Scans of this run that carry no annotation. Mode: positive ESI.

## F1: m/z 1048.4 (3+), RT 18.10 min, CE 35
1027.3 100
1021.3 37
1017.7 35
994.2 31
1014.3 21
1023.4 20
1000.4 19
1033.2 18
1435.5 15
969.3 13
987.7 11
1450.7 11
982.5 10
991.2 9

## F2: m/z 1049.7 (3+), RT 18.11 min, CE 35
1028.1 100
1024.5 65
1034.3 63
1015.2 39
1028.8 34
1022.6 30
1016.3 27
1019.1 26
1021.6 25
1009.1 22
995.2 21
1012.6 19
1492.0 16
985.9 16

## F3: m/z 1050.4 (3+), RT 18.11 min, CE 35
1028.6 100
1024.9 88
1019.0 49
1015.7 48
1022.4 40
995.9 36
1035.1 26
1016.8 26
970.3 24
1034.5 24
995.2 23
1025.6 22
1379.6 21
1013.5 19

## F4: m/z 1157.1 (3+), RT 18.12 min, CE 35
1029.7 100
725.9 51
943.4 39

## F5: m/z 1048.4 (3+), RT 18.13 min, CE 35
1027.5 100
1017.9 51
1021.4 45
1023.9 33
1033.6 31
994.4 30
957.7 18
1002.6 17
1031.3 16
982.7 16
1028.2 15
1015.7 15
1435.9 14
1012.0 13

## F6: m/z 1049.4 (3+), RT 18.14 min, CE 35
1028.0 100
1024.1 82
1021.8 31
1014.8 31
1018.3 29
1016.2 28
1034.0 23
992.3 22
995.3 20
1492.0 20
1009.3 18
1020.2 18
986.2 17
1482.8 15

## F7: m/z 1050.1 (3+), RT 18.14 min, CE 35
1028.4 100
1024.5 59
1022.2 59
1018.5 55
1492.1 55
1034.5 47
992.1 45
1019.2 37
1023.0 37
1011.6 35
1006.7 35
1027.6 28
1021.1 27
988.0 25

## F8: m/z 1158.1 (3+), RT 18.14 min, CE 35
1115.5 100
1082.4 62
929.2 57
1454.4 46
557.1 39
680.2 27

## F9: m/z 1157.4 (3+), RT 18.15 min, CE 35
1094.3 100
1139.6 67

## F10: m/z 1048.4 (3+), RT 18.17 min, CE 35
1027.7 100
1023.9 38
1021.8 34
1014.8 30
1018.1 29
1033.6 28
1015.5 22
973.2 22
1012.2 22
1031.4 18
963.7 17
1000.8 17
992.5 15
1436.0 15

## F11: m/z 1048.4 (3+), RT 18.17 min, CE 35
1027.2 100
1017.6 53
1023.5 33
1021.2 28
1014.2 25
1033.5 24
994.2 16
1378.3 16
1490.7 15
1488.3 13
1011.8 13
1027.9 12
951.7 12
1004.9 12

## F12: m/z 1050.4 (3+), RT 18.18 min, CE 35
1028.4 100
1024.7 81
1022.6 66
1019.3 57
995.6 53
1015.5 42
1034.6 40
1029.1 36
989.6 33
1379.6 24
1016.3 21
1009.7 19
959.1 18
1437.3 18

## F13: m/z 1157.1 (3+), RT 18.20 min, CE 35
1036.4 100
759.7 37
945.3 29

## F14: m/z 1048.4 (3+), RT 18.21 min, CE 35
1027.7 100
1018.0 31
1024.0 29
1014.7 23
994.6 22
1021.4 16
1022.1 16
1436.0 15
1033.9 14
1460.1 13
1436.6 13
1002.6 11
1404.0 10
1028.7 9

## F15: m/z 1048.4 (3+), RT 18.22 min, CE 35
1027.3 100
1021.4 48
1023.7 38
994.3 38
1011.3 32
1017.5 30
1378.2 29
1033.7 23
1005.2 20
1018.2 19
1014.3 19
991.1 19
1435.9 18
1033.0 17

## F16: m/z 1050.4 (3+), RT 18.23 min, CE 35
1028.7 100
1018.9 66
1024.9 55
1034.7 40
995.4 33
1015.6 24
1022.4 24
1028.0 20
1437.6 17
1016.8 17
1492.4 15
1013.4 15
1023.3 15
1003.5 15

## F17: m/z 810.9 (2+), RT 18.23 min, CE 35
736.6 100
680.0 50
1164.5 13
666.1 13
1165.5 10
1065.4 10
787.8 9
1221.5 7
788.5 7
793.5 7
723.1 7
722.3 6
727.7 6
680.8 6

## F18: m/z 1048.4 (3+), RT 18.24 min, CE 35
1027.7 100
1033.7 37
1024.0 36
1017.9 28
1014.5 27
994.6 23
1012.4 22
1021.7 19
1436.3 19
1000.8 16
951.8 13
1008.8 13
988.8 12
969.2 11

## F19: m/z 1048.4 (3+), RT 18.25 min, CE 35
1027.2 100
1017.8 37
1023.6 35
1021.3 34
994.3 34
1014.3 31
1033.3 21
984.4 19
1028.0 18
987.9 16
1406.8 14
1019.5 14
1010.9 14
1482.1 13

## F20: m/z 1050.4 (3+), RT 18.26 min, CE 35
1028.3 100
1028.9 86
1024.8 79
1019.0 73
1022.7 62
1015.6 49
995.3 44
1013.3 30
1034.4 28
1001.6 24
1003.6 24
1035.1 22
1016.7 21
996.0 20

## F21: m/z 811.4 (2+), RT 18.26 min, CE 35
736.7 100
680.2 56
737.4 28
788.3 17
1165.5 16
666.2 14
723.1 14
681.0 13
793.6 10
1164.5 9
1222.6 7
1066.5 6
1221.7 5
1166.6 5

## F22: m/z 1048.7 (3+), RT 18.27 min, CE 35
1027.5 100
1018.0 68
1023.8 49
1033.6 46
1021.6 43
994.5 37
1378.4 26
1014.2 25
1002.7 18
1012.2 18
988.6 14
996.6 14
1459.9 13
1436.2 13

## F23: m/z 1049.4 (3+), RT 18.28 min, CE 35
1027.9 100
1022.0 53
1018.5 39
1024.1 35
994.7 30
1034.3 24
1017.6 23
1491.4 20
995.5 19
1437.1 18
1460.3 16
1024.7 16
993.0 15
992.1 14

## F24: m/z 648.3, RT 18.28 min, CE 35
209.3 100
567.8 90
191.2 69
227.3 67
405.9 66
622.6 65
450.9 58
557.4 56
571.4 53
591.7 51
627.2 42
502.2 36
353.1 35
574.7 28

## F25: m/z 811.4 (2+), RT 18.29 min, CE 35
736.7 100
680.2 51
737.5 37
1165.6 22
722.9 19
666.3 17
680.9 17
788.3 14
1222.6 11
1066.5 10
1164.5 8
793.3 8
789.0 8
728.5 6

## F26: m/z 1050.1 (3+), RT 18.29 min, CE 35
1028.3 100
1034.3 48
1018.7 48
995.3 35
1022.1 34
1015.3 28
1024.5 25
1437.2 19
992.9 17
1013.0 15
970.3 13
1022.8 12
1016.2 12
1380.2 12

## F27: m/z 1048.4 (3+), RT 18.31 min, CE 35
1027.4 100
1023.7 58
1021.5 45
1018.0 39
992.1 31
1014.8 29
994.4 28
1033.7 25
1435.8 22
1451.2 19
1012.1 18
1015.7 17
1002.6 16
1459.8 15

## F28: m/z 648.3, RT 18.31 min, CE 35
209.1 100
191.1 90
405.7 73
568.0 62
629.9 60
637.7 59
227.0 53
450.9 49
632.2 41
308.1 38
626.7 36
610.3 31
467.8 28
416.1 26

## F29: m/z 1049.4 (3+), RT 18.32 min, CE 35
1027.9 100
1024.2 43
1022.1 42
1034.1 32
994.9 29
1018.3 28
1491.7 18
1014.9 18
1379.0 16
1009.0 16
1002.9 15
1015.9 13
1012.9 13
1437.1 11

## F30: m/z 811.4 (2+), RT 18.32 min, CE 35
736.9 100
680.2 41
666.2 16
723.0 16
1165.5 15
788.3 14
681.0 11
1222.5 9
789.0 8
1066.5 8
728.1 7
793.6 7
1166.5 6
1164.4 5

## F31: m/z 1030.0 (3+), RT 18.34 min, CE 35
1008.6 100
1002.9 36
1014.8 25
975.4 23
1462.7 21
973.4 21
969.6 21
997.2 18
1002.2 16
1000.8 14
954.1 13
1431.8 13
999.2 13
996.3 12

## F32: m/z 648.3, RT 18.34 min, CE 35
568.0 100
388.4 46
630.3 39
227.0 31
389.1 30
209.1 27
353.3 26
430.3 24
516.3 20
548.3 19
371.0 17
638.1 17
301.9 17
191.2 16

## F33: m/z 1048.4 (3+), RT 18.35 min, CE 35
1017.8 100
1027.5 96
1021.6 79
1014.3 54
1033.4 53
1023.6 53
994.4 50
1019.5 39
1021.0 33
1460.3 28
1435.8 25
1011.8 23
1000.9 21
1491.2 20

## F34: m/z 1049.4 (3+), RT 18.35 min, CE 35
1027.9 100
1024.2 44
1021.8 37
994.9 35
1034.2 32
1018.4 26
1014.8 18
988.7 16
1031.3 16
958.1 15
1436.8 15
992.0 15
948.6 14
969.8 14

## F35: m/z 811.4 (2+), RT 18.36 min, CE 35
736.8 100
680.5 49
737.5 39
1165.5 22
788.4 19
723.0 18
679.9 15
666.1 15
1222.6 12
1066.4 10
1164.5 8
794.1 8
728.5 7
793.3 5

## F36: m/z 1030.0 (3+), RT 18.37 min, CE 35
1008.7 100
1002.7 48
1463.0 24
1015.1 23
975.7 23
999.2 21
1014.5 18
975.0 12
1351.0 12
1350.0 11
1407.8 10
954.5 10
1341.5 10
990.6 9

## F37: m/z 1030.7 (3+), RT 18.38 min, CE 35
1009.1 100
976.0 32
1015.4 28
1002.9 27
1463.2 22
969.7 18
1408.6 17
999.6 16
1003.7 16
1350.2 15
1008.4 14
1464.0 13
973.2 13
1351.2 13

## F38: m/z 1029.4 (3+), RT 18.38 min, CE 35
1008.2 100
1002.5 53
975.2 39
1014.4 37
1462.5 32
973.0 20
980.9 19
1011.9 16
1001.9 16
1459.9 15
996.6 14
963.4 12
1466.7 11
1408.7 11

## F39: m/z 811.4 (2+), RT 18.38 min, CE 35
736.8 100
680.2 50
737.4 29
722.9 20
788.4 16
1165.5 16
666.4 16
680.9 15
794.0 10
1164.6 8
1222.5 8
789.0 7
1166.6 6
1066.5 6

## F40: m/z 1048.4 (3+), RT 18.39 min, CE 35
1027.5 100
1028.1 60
1018.1 53
1024.3 48
1034.0 43
994.9 42
1023.6 37
1014.8 35
1022.1 34
1021.5 23
1491.3 23
1436.6 22
992.3 21
1031.3 18

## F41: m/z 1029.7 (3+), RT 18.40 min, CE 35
1008.3 100
1002.4 43
1014.7 33
969.5 23
975.3 22
973.4 22
999.0 21
996.9 18
954.3 16
1462.6 15
1407.2 13
1427.6 13
1349.6 13
964.5 12

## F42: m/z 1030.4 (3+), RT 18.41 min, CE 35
1008.8 100
1002.9 52
1015.1 47
975.8 34
1009.6 34
999.3 30
982.4 23
973.7 22
1408.1 22
997.1 22
1462.9 19
952.5 19
1012.4 17
1463.6 15

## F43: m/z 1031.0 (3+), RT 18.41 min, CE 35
1009.1 100
1003.7 60
976.4 56
1015.4 47
1009.9 28
1000.0 26
1351.2 22
1464.0 22
1432.3 21
970.1 20
1002.8 18
1001.5 17
973.6 17
952.7 16

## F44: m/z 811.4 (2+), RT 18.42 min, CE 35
737.1 100
680.3 73
736.5 34
788.4 20
1165.5 18
666.2 15
722.7 12
1164.5 10
793.6 10
1222.6 9
728.0 7
1221.6 6
1066.4 6
995.4 6

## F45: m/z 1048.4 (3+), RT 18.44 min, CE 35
1027.4 100
1017.7 48
1023.6 46
1021.0 27
1015.5 26
1002.8 22
994.0 21
1033.3 20
1021.9 20
984.8 20
1014.3 18
1435.7 17
1034.1 16
1011.8 15

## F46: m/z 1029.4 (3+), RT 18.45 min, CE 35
1008.3 100
1014.6 27
975.3 24
999.0 23
1462.4 20
1002.4 20
992.6 19
1407.1 17
954.3 17
981.4 17
956.8 15
1350.5 14
972.8 12
973.8 11

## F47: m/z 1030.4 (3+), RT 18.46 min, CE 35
1009.2 100
1002.9 67
1008.5 66
975.7 44
1014.6 30
999.6 27
1012.4 23
1463.4 22
968.1 21
954.6 19
976.3 19
997.2 19
969.6 19
1408.6 18

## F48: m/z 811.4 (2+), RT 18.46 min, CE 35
736.8 100
680.2 60
737.5 33
788.6 22
1165.5 18
722.8 17
681.0 15
666.1 13
1164.5 13
794.0 11
1222.5 9
1166.6 6
1066.4 6
666.9 5

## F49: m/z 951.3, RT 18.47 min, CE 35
886.0 100
587.3 67
468.0 26
550.0 16
865.1 14
907.2 11
922.7 8
366.5 8
522.2 7

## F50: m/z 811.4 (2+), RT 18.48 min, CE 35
736.9 100
680.2 46
788.5 20
1165.5 16
793.7 11
722.7 11
666.3 10
1164.5 8
681.1 7
1066.4 7
1222.5 6
666.9 6
728.2 5
723.4 5

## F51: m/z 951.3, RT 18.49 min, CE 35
613.4 100
590.2 76
826.3 56
726.3 53
684.8 43
479.1 33
406.4 31
665.9 23
595.2 13

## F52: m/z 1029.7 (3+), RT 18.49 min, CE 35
1008.7 100
975.6 86
1014.7 60
1003.1 57
1012.1 39
969.4 39
997.1 38
1350.7 38
1463.1 37
993.5 36
973.3 34
1002.3 34
1407.7 31
1431.7 30

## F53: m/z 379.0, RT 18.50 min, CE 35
311.0 100
310.0 31

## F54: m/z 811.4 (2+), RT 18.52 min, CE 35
736.8 100
680.2 57
737.5 30
788.5 26
723.0 19
681.0 18
1165.5 17
666.2 16
1164.5 11
1222.6 9
793.9 7
1066.5 7
1166.5 7
1065.5 6

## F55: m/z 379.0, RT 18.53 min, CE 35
311.0 100
310.0 31

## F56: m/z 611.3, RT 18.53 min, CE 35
399.2 100
450.3 100
449.2 81
398.2 60
397.2 48
579.3 34
593.2 26
448.2 25
438.2 15
195.0 12
437.1 11
578.7 11
367.2 11
370.2 9

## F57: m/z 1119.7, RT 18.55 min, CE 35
787.3 100
917.3 64
1098.4 59
1037.4 58
1061.6 53
1064.0 46
928.6 41
957.3 37
908.2 35
943.4 34
492.3 33
924.7 33
788.3 28
671.9 25

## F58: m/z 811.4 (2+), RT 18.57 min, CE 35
736.8 100
680.3 61
737.6 22
788.6 22
1165.5 18
723.1 17
666.2 14
1164.6 9
1222.6 7
728.4 7
793.3 6
995.4 6
794.1 6
666.9 6

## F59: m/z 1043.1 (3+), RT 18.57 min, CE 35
1018.4 100
1028.3 89
1022.6 83
989.2 77
1483.2 66
1009.2 55
986.8 41
964.0 35
1428.5 35
1012.9 33
958.6 31
1029.1 28
995.6 27
983.3 27

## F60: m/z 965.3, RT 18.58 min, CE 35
922.5 100
901.3 96
947.8 96
935.3 66
861.3 35
927.4 15
820.5 14
933.1 13
545.8 8
761.6 6

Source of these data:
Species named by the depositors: Spinacia oleracea
Instrument: LTQ-FT (Thermo Fisher Scientific)
Run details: cultivar: Kanaji; organism: Spinacia oleracea; tissue: leaf
Project: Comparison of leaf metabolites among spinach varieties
